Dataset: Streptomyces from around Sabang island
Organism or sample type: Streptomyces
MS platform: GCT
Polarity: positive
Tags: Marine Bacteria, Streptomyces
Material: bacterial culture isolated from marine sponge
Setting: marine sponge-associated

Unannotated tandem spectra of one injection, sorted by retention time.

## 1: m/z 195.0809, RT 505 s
Product m/z	abundance
125.0678	100
121.0739	89
93.0407	68
99.0630	65
95.0801	57
98.0469	51
107.0511	47
120.0391	44
133.1002	43
103.0566	39
135.0839	35
122.0934	34
70.9172	27
105.0681	27

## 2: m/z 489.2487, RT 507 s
Product m/z	abundance
120.0788	100
154.0739	37
98.0554	13
245.1298	12
121.0829	9
103.0513	8
125.0689	6
131.0446	5
246.1295	5
153.0669	5
105.0666	5
126.0768	4
172.1121	3
112.0276	3

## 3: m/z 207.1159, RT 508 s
Product m/z	abundance
130.0649	100
103.0489	62
114.0514	36
106.0630	30
118.0635	29
148.0767	25
91.0489	22
117.0561	18
94.0586	16
120.0709	10
104.0497	9
116.0460	9
131.0673	8
102.0438	7

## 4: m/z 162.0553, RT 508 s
Product m/z	abundance
105.0646	100
122.0779	24
120.0509	23
144.9510	6

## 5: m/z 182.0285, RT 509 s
Product m/z	abundance
121.0636	100
164.0153	57
103.0521	46
110.0057	46
105.0264	32
107.9997	29
94.9805	24
120.0421	23
125.0443	23
110.9826	23
135.0081	19
104.0742	19
138.1181	19
120.1009	18

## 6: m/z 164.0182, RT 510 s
Product m/z	abundance
105.0653	100
93.0505	31
121.0841	28
130.0697	22
103.0484	21
138.0371	16
128.0689	14
107.1191	6

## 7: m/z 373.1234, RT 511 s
Product m/z	abundance
130.0577	100
331.1629	98
354.1416	88
314.1287	87
355.1354	87
371.1546	77
356.1402	68
91.0535	57
121.0616	50
357.1182	48
120.0410	47
135.0399	46
313.1134	46
288.0775	42

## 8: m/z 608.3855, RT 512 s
Product m/z	abundance
591.3577	100
592.3538	36
589.1893	17
288.1184	17
593.2233	17
349.1183	15
317.0597	15
284.1631	13
297.1093	13
347.1668	13
279.0996	12
323.1141	11
417.1339	11
399.1339	11

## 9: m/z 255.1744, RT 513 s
Product m/z	abundance
130.1268	100
97.0589	37
131.1518	23
98.0619	19
122.0763	19
112.1086	16
131.0890	14
156.0966	13
121.0629	13
110.0617	12
140.1063	11
107.0388	11
116.0689	11
130.0363	11

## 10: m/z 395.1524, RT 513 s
Product m/z	abundance
378.1706	100
303.0996	98
377.1195	79
111.0389	70
347.1083	55
301.1145	48
327.0924	47
269.1245	46
278.1055	44
346.0979	44
329.1020	42
393.1372	41
272.0909	40
376.1306	39

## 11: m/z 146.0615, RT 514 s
Product m/z	abundance
113.0275	100
118.0600	55
114.0296	53
112.0147	41
128.0476	40
104.0418	34

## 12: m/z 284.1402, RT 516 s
Product m/z	abundance
130.0629	100
267.1125	29
103.0504	21
131.0677	12
284.1412	9
132.0739	6
268.1207	4
102.0450	3
128.0492	2
133.0746	2
117.0778	2
113.0735	1
118.0602	1
104.0528	1

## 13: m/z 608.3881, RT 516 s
Product m/z	abundance
336.1644	100
591.3557	82
608.3881	77
284.1379	38
592.3679	32
322.1136	27
337.1586	23
606.1762	20
268.0985	16
367.1236	15
311.1506	15
592.1938	15
285.1321	14
317.1193	14

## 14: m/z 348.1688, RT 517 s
Product m/z	abundance
268.1013	100
348.1650	68
320.1597	46
299.1096	36
331.1346	36
330.0911	36
329.1407	33
271.1443	28
346.1750	25
328.1078	25
303.1064	24
288.1725	23
332.0633	22
311.1032	21

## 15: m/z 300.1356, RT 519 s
Product m/z	abundance
300.1317	100
267.1110	98
282.1217	77
130.0622	34
268.1112	16
283.1248	15
132.0445	11
104.0479	6
118.0653	4
103.0483	3
158.0589	3
146.0656	3
131.0645	3
128.0476	3

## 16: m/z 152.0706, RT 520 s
Product m/z	abundance
137.0464	100
120.0434	88
106.0759	20
104.0528	19
93.0516	14
121.0434	14
134.0569	14
109.0595	11
116.0416	9
92.0066	3

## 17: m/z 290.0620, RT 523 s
Product m/z	abundance
120.0752	100
288.0915	99
98.0550	84
103.0488	82
125.0687	78
247.1016	76
117.0561	72
277.0499	61
148.0671	57
97.0470	52
116.0456	52
115.0490	50
271.1442	49
137.0355	48

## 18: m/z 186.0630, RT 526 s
Product m/z	abundance
126.0358	100
99.0219	22
112.0209	17
127.0366	10
113.0287	8
97.0077	6
128.0360	6
114.0257	4
101.0183	2
98.0029	1

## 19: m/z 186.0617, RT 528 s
Product m/z	abundance
126.0354	100
112.0203	19
99.0225	15
113.0274	13
127.0373	10
97.0067	7
128.0339	3
100.0237	2
114.0266	1
98.0015	1
101.0209	1

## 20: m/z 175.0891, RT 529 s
Product m/z	abundance
130.0635	100
103.0528	50
91.0490	24
131.0652	16
118.0714	13
117.0617	12
102.0425	12
104.0817	4
157.1296	4
115.0753	4
128.0704	3
158.0637	3
89.0309	2
119.0822	2

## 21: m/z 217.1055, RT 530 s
Product m/z	abundance
130.0638	100
118.0631	65
103.0517	45
131.0686	11
100.0359	9
157.0773	8
119.0674	6
91.0485	6
104.0527	5
158.0652	4
128.0493	4
117.0565	4
129.0533	3
140.0470	3

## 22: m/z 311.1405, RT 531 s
Product m/z	abundance
107.0477	100
311.1407	66
120.0764	44
283.1433	35
136.0710	27
103.0521	27
114.0425	20
91.0510	19
119.0517	15
108.0500	10
105.0682	10
121.0742	8
266.1150	7
113.0433	7

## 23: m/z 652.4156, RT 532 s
Product m/z	abundance
635.3845	100
652.4180	91
636.3791	41
436.1574	34
434.1154	32
439.1652	27
438.1237	22
435.1374	21
437.1435	19
433.1441	19
316.1138	19
283.1743	18
303.1080	18
487.1199	17

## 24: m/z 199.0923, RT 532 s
Product m/z	abundance
130.0592	100
115.0629	26
103.0484	26
137.1153	25
124.1144	24
122.0506	24
126.0419	22
186.8881	20
131.0755	19
123.0772	12
104.1255	7
113.1138	7
117.1153	7
156.1769	6

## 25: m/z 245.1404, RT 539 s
Product m/z	abundance
120.0794	100
103.0521	53
98.0550	30
121.0824	10
154.0737	9
104.0556	5
153.0648	5
112.0263	4
125.0688	4
105.0677	4
91.0488	4
97.0382	3
99.0588	2
137.0715	2

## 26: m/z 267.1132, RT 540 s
Product m/z	abundance
265.1471	100
120.0489	69
122.0564	60
253.0661	53
91.0505	51
140.0445	50
106.0185	49
130.1115	48
94.0204	43
106.0615	39
109.0067	39
132.0832	38
92.0448	36
110.0390	36

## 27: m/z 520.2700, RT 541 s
Product m/z	abundance
520.2664	100
348.1586	21
362.1746	6
460.2106	6
504.2414	5
277.0805	5
488.2419	4
276.1111	4
290.1191	4
278.1046	4
302.1097	4
349.1605	4
279.0734	3
346.1357	3

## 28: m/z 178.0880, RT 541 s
Product m/z	abundance
121.0603	100
96.0047	29
105.0836	28
108.0577	27
117.0552	22
130.0558	22
91.0454	20
95.0275	20
115.0737	19
100.0660	19
54.0616	14
92.9680	10
102.9674	6

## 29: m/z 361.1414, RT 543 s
Product m/z	abundance
343.1238	100
315.1311	81
273.1203	30
301.1150	28
344.1361	20
361.1438	20
283.1052	17
325.1143	14
316.1363	12
297.1181	10
317.1369	9
302.1147	8
298.1228	7
284.1180	6

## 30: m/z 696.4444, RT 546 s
Product m/z	abundance
679.4083	100
680.3945	36
403.1353	21
376.1390	16
309.1732	15
681.4120	15
316.1504	15
694.2393	14
342.1237	13
528.1913	13
454.1424	13
377.1458	13
313.1545	13
345.0877	12
